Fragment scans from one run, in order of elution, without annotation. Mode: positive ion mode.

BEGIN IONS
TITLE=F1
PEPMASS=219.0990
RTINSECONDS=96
104.8916 3
133.9596 7
141.0001 18
157.0107 23
158.9542 5
159.0065 64
177.9488 5
200.9998 7
219.0992 100
END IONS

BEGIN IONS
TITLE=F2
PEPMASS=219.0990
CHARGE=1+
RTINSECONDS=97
56.0254 6
131.0489 13
133.1014 6
133.9596 22
141.0002 26
157.0110 36
159.0065 100
173.0961 32
176.9685 8
219.0988 89
END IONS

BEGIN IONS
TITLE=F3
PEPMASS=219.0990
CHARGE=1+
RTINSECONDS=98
95.0491 6
131.0492 70
133.9592 10
134.9793 5
141.0005 12
157.0105 37
159.0064 100
173.0958 94
200.9978 6
219.0996 86
END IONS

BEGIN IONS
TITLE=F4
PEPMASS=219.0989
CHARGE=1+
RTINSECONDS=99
95.0494 5
105.0445 5
131.0490 84
133.9591 12
141.0000 15
157.0108 18
159.0063 44
173.0960 100
200.9984 3
209.8894 3
219.0996 39
END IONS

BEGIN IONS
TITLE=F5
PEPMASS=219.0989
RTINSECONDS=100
121.0293 5
131.0494 82
133.9595 10
140.9998 21
157.0109 28
158.9529 9
159.0065 71
173.0959 99
219.0999 100
END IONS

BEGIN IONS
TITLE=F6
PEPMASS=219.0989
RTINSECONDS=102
107.0208 6
131.0490 60
133.9592 25
141.0001 36
157.0110 34
158.9535 10
159.0067 100
173.0960 81
177.9500 6
201.0005 9
219.0997 77
END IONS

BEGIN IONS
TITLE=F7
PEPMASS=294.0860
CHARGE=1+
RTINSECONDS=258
55.6960 5
85.6307 6
217.2935 21
280.0664 100
END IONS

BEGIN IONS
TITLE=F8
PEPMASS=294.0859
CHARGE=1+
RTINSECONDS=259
80.0391 4
101.8893 4
155.0367 5
205.9114 4
280.0664 100
END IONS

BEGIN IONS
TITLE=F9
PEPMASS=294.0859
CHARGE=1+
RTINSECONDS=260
51.4419 4
114.1136 4
127.7863 4
154.0143 5
176.4332 4
217.2950 18
276.5888 5
280.0663 100
END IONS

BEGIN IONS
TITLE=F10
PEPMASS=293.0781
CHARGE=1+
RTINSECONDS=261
56.3766 4
109.9623 6
113.4786 4
130.3292 5
167.3123 5
217.2971 12
280.0662 100
END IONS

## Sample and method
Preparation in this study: LC-accurate mass MS/MS in positive ESI mode with a PFP column; mixtures of compound standards.
Run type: standard
Method: positive ESI, PFP column
Material: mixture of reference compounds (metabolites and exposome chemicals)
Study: 2022 CASMI Contest - Raw Data
Tags: CASMI Metabolomics
Repository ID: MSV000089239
